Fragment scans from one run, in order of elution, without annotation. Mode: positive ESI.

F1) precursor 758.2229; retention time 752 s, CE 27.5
(299.0626, 100)
(359.0296, 57)
(167.0560, 42)
(239.0957, 35)
(91.0577, 29)
(415.0384, 22)
(225.0435, 22)
(355.0710, 21)
(344.9771, 15)
(149.0454, 14)
(73.0470, 14)
(184.0737, 11)
(281.0514, 10)
(285.0111, 10)
(429.0889, 8)
(91.9493, 6)
(221.0850, 5)
(341.0184, 4)

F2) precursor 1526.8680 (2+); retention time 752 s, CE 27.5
(1197.7982, 100)
(1526.8716, 33)
(1508.8630, 15)
(1305.7966, 12)
(1016.7130, 7)
(352.0641, 7)
(814.6602, 7)
(2684.4556, 7)
(2345.6343, 6)
(994.7256, 6)
(1129.6250, 5)
(804.1780, 5)
(1763.8190, 5)
(608.2150, 5)
(468.9345, 5)
(363.5638, 4)

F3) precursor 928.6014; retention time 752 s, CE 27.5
(677.5496, 100)
(146.9822, 71)
(801.5434, 39)
(86.0967, 37)
(91.9510, 33)
(860.6132, 14)
(337.8557, 9)
(73.9818, 8)
(88.8985, 7)

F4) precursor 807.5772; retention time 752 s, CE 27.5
(624.5712, 100)
(184.0740, 34)
(748.5649, 30)
(86.0967, 26)
(146.9822, 24)

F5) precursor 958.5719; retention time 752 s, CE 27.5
(91.9503, 100)
(146.9819, 76)
(639.5311, 49)
(617.5477, 37)
(763.5203, 31)
(86.0967, 31)
(822.5794, 26)
(110.0701, 20)
(208.1777, 20)
(214.0309, 20)
(108.8660, 19)
(79.0902, 19)

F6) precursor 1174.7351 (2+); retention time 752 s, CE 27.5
(1197.7979, 100)
(639.5358, 84)
(1198.7932, 75)
(1573.3032, 50)
(822.6114, 46)
(352.0615, 33)
(320.3014, 32)
(492.0113, 31)
(331.1757, 30)
(256.8262, 25)
(172.0510, 22)

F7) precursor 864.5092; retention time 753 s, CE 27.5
(184.0739, 100)
(796.5247, 33)
(91.9510, 14)
(86.0969, 8)
(185.0777, 4)

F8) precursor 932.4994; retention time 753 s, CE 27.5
(796.5253, 100)
(91.9516, 75)
(527.8591, 16)
(397.8572, 13)
(185.9917, 13)
(319.2718, 13)
(146.9816, 12)
(105.1411, 11)
(89.0594, 11)

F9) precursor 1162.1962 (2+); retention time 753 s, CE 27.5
(796.5287, 100)
(2233.3157, 47)
(2066.8582, 42)
(797.5296, 42)
(908.1913, 36)
(1197.7944, 35)
(694.5688, 32)
(406.7052, 30)
(252.1151, 26)
(496.7248, 26)

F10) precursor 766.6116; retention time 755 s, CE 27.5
(184.0740, 100)

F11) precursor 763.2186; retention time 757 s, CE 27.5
(184.0741, 100)
(185.0774, 5)

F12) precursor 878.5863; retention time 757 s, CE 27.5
(146.9822, 100)
(627.5317, 89)
(91.9499, 58)
(86.0967, 44)
(605.5457, 39)
(810.5964, 35)
(751.5270, 32)
(519.3333, 20)
(292.1620, 18)
(294.7565, 18)
(545.9569, 18)
(324.7369, 16)
(493.7152, 16)
(189.8295, 16)
(156.1450, 15)

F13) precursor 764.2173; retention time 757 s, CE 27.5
(184.0740, 100)
(185.0775, 16)

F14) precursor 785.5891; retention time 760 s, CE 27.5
(184.0741, 100)
(146.9823, 9)
(86.0967, 6)

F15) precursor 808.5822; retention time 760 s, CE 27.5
(625.5869, 100)
(146.9823, 93)
(86.0967, 55)
(184.0740, 46)
(749.5745, 30)
(624.5696, 17)
(603.5320, 12)
(91.9529, 7)
(585.5823, 4)

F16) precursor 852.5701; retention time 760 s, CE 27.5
(146.9822, 100)
(601.5184, 48)
(725.5098, 32)
(784.5847, 28)
(86.0967, 26)
(579.5359, 22)
(184.0742, 16)
(91.9511, 13)

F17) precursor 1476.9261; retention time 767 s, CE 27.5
(204.0872, 100)
(186.0768, 64)
(264.2685, 47)
(126.0554, 33)
(205.0907, 29)
(265.2708, 26)
(144.0654, 23)
(344.6757, 18)
(290.0866, 18)
(778.4591, 18)
(416.6512, 17)
(1337.2449, 17)
(270.1213, 17)
(519.3990, 16)
(334.6855, 15)
(161.8741, 15)
(301.0836, 15)
(354.6881, 14)
(148.0488, 13)

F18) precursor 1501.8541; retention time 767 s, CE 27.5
(1172.8009, 100)
(1171.7654, 41)
(184.0737, 22)
(1349.5935, 19)
(882.8745, 18)
(930.3282, 17)
(300.3103, 16)
(283.6156, 16)
(893.2527, 15)
(1065.9718, 15)
(844.2302, 15)
(511.4659, 15)
(245.1366, 14)
(118.6144, 14)
(120.6767, 13)

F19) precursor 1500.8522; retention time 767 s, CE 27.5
(1171.7808, 100)
(184.0738, 26)
(352.0617, 15)
(204.0875, 14)
(1460.5117, 14)
(651.2297, 13)
(1171.5509, 13)
(350.8925, 12)
(881.1418, 12)
(109.1416, 12)
(309.7803, 11)
(594.5741, 11)

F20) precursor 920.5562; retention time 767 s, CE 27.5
(146.9820, 100)
(784.5790, 54)
(601.5160, 46)
(91.9542, 37)
(86.0968, 36)
(91.9482, 28)
(725.5126, 26)
(579.5322, 20)
(315.8623, 19)
(398.7310, 18)
(85.9714, 16)

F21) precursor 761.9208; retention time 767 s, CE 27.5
(184.0740, 100)
(185.0775, 11)

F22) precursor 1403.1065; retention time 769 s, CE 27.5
(146.9822, 100)
(601.5179, 24)
(628.5349, 23)
(627.5347, 22)
(725.5099, 20)
(602.5239, 17)
(726.5140, 16)
(579.5343, 16)
(784.5763, 15)
(810.5946, 15)
(605.5485, 14)
(752.5256, 14)
(751.5212, 14)
(811.5988, 14)
(785.5800, 10)
(580.5404, 8)
(606.5532, 5)
(597.0184, 5)
(389.7795, 4)

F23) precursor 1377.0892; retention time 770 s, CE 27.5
(146.9820, 100)
(601.5161, 58)
(725.5096, 36)
(784.5787, 33)
(579.5351, 26)
(602.9391, 20)
(347.7265, 14)
(217.8961, 14)

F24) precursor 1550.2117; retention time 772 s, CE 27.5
(184.0740, 100)
(185.0772, 5)

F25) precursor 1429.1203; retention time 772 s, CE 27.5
(146.9823, 100)
(627.5344, 97)
(751.5270, 57)
(810.6030, 41)
(605.5525, 38)
(467.2528, 7)

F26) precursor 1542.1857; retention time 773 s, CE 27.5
(184.0739, 100)
(185.0779, 6)

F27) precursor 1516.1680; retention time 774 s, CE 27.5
(184.0740, 100)
(412.1592, 5)
(1302.7817, 5)
(1468.0236, 5)
(416.8527, 5)
(146.9823, 5)
(387.5600, 4)
(524.5549, 4)
(292.1268, 4)
(201.3817, 4)
(215.3106, 4)

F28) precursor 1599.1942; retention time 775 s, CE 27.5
(184.0740, 100)
(627.5345, 41)
(146.9823, 39)
(751.5276, 24)
(628.5375, 24)
(810.6005, 21)
(752.5298, 17)
(811.6041, 17)
(605.5520, 14)
(606.5555, 8)
(198.0899, 4)

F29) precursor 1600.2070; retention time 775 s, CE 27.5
(184.0740, 100)
(146.9823, 16)
(628.5376, 13)
(627.5336, 12)
(811.6055, 8)
(752.5316, 8)
(751.5272, 7)
(810.5995, 7)
(629.5395, 5)
(185.0776, 5)
(606.5542, 4)
(605.5541, 4)
(812.6078, 4)

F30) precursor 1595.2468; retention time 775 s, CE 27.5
(650.5860, 100)
(774.5824, 74)
(184.0732, 45)
(146.9816, 43)
(784.5855, 22)
(833.6594, 21)
(601.5236, 18)
(725.5196, 17)
(605.5515, 14)
(1050.6820, 13)
(305.7847, 10)
(288.2330, 9)
(224.6602, 8)
(153.2874, 8)
(111.1485, 6)

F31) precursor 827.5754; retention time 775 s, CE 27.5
(184.0741, 100)
(162.9562, 13)
(185.0777, 12)
(86.0968, 9)
(91.9509, 4)

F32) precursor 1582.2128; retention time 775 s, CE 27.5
(184.0738, 100)
(735.5381, 53)
(146.9818, 39)
(810.6052, 35)
(627.5363, 34)
(751.5312, 28)
(794.6147, 24)
(981.7425, 20)
(630.0723, 16)
(443.7755, 15)
(248.9606, 11)
(186.0794, 11)
(257.5612, 11)
(176.9556, 10)
(201.2031, 9)
(196.8675, 9)
(133.6848, 8)

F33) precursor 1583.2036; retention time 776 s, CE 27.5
(184.0741, 100)
(146.9819, 35)
(627.5351, 27)
(1436.6672, 22)
(650.5867, 20)
(811.6060, 19)
(751.5281, 19)
(1288.2224, 19)
(735.5323, 18)
(628.5311, 18)
(1189.7789, 17)
(810.6045, 16)
(474.8896, 15)
(392.0108, 13)
(357.8757, 12)
(384.9176, 12)
(128.7466, 8)

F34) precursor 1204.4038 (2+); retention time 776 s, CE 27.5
(627.5344, 100)
(810.6009, 88)
(751.5280, 74)
(605.5521, 30)
(811.6029, 30)
(628.5374, 24)
(752.5302, 23)
(606.5570, 7)

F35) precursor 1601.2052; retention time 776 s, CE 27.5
(184.0740, 100)
(146.9822, 10)
(185.0774, 9)
(628.5362, 7)
(752.5319, 5)
(627.5338, 5)
(629.5442, 5)
(811.6042, 4)

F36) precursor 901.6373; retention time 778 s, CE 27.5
(650.5867, 100)
(774.5789, 50)
(86.0967, 22)
(146.9825, 12)
(833.6498, 12)
(91.9495, 4)

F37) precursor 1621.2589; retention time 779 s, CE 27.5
(650.5869, 100)
(774.5796, 55)
(627.5343, 29)
(833.6552, 21)
(146.9823, 20)
(810.5980, 18)
(751.5278, 16)
(605.5550, 8)
(198.0898, 4)

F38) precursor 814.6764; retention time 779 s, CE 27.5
(184.0740, 100)
(185.0775, 10)
(186.0784, 7)
(86.0967, 4)

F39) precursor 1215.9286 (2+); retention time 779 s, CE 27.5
(650.5865, 100)
(810.6012, 75)
(774.5793, 75)
(627.5345, 66)
(751.5272, 57)
(651.5903, 40)
(833.6534, 37)
(605.5535, 27)
(775.5805, 23)
(628.5355, 22)
(811.6056, 19)
(752.5276, 16)
(834.6548, 15)
(606.5577, 7)
(198.0899, 6)

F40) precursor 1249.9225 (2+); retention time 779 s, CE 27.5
(810.6022, 100)
(650.5869, 97)
(774.5782, 96)
(627.5347, 71)
(751.5267, 69)
(833.6516, 55)
(811.6061, 35)
(651.5888, 31)
(775.5837, 23)
(834.6567, 21)
(605.5536, 19)
(752.5389, 14)
(628.5362, 12)
(1601.4102, 8)
(507.2458, 8)
(1046.7106, 8)
(627.6297, 8)
(1224.0020, 7)
(515.2104, 7)
(538.0510, 7)
(198.0878, 7)
(575.5313, 6)
(484.3081, 6)
(370.3040, 5)
(235.4788, 5)
(282.2165, 5)

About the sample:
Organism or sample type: Mus musculus
Instrument: Thermo Q Exactive Orbitrap
This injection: medium: control diet; material: blood plasma; treatment: dimethyl fumarate; diet: ctrl; chromatography: Reversed phase; Thermo Acclaim C30 (150 x 2.1mm,3um); sample source: Plasma
Data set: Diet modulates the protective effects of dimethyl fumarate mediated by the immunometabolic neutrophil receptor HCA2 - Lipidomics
